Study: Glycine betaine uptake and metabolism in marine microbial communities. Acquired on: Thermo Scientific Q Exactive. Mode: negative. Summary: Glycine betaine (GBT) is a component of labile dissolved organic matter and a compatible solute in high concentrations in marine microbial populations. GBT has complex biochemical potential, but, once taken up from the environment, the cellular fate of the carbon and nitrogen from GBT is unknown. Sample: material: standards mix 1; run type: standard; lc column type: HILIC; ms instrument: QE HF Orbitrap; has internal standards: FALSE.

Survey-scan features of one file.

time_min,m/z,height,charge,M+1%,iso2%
0.08,140.0456,9.2e5,-,-,-
0.08,114.0186,8.7e5,-,-,-
0.08,72.0079,8.3e5,-,-,-
0.08,74.0235,8.3e5,-,-,-
0.08,84.0191,6.6e5,-,-,-
0.08,87.0076,6.4e5,-,-,-
0.08,110.0236,6.2e5,-,-,-
0.08,100.0029,5.8e5,-,-,-
0.08,88.0028,5.7e5,-,-,-
0.08,183.0670,5.5e5,-,-,-
0.08,164.0822,4.9e5,-,-,-
0.08,73.0157,4.9e5,-,-,-
0.08,185.0827,4.7e5,-,-,-
0.08,115.0026,4.4e5,-,-,-
0.08,85.0031,3.4e5,-,-,-
0.08,99.0077,2.5e5,-,-,-
0.08,112.0142,1.7e5,-,-,-
0.12,109.9409,8.6e5,-,-,-
0.12,101.0232,7.0e5,-,-,-
0.12,134.0462,6.9e5,-,-,-
0.12,112.9845,2.9e5,-,-,-
0.12,63.9913,1.8e5,-,-,-
0.12,118.9171,1.6e5,-,-,-
0.15,114.9352,7.0e5,-,-,-
0.15,60.8695,4.8e5,-,-,-
0.15,60.9564,2.4e5,-,-,-
0.15,336.3275,1.6e5,-,-,-
0.15,239.1400,1.3e5,-,-,-
0.15,115.0390,1.3e5,-,-,-
0.15,201.9058,1.3e5,-,-,-
0.17,117.0182,8.1e5,-,-,-
0.17,164.0344,1.3e5,-,-,-
0.17,280.2649,1.1e5,-,-,-
0.18,227.9715,1.9e5,-,-,-
0.18,129.0911,1.8e5,-,-,-
0.20,85.0283,3.0e5,-,-,-
0.20,138.9095,1.7e5,-,-,-
0.22,112.9981,5.2e5,-,-,-
0.22,325.1844,1.3e5,-,-,-
0.23,72.0079,4.0e5,-,-,-
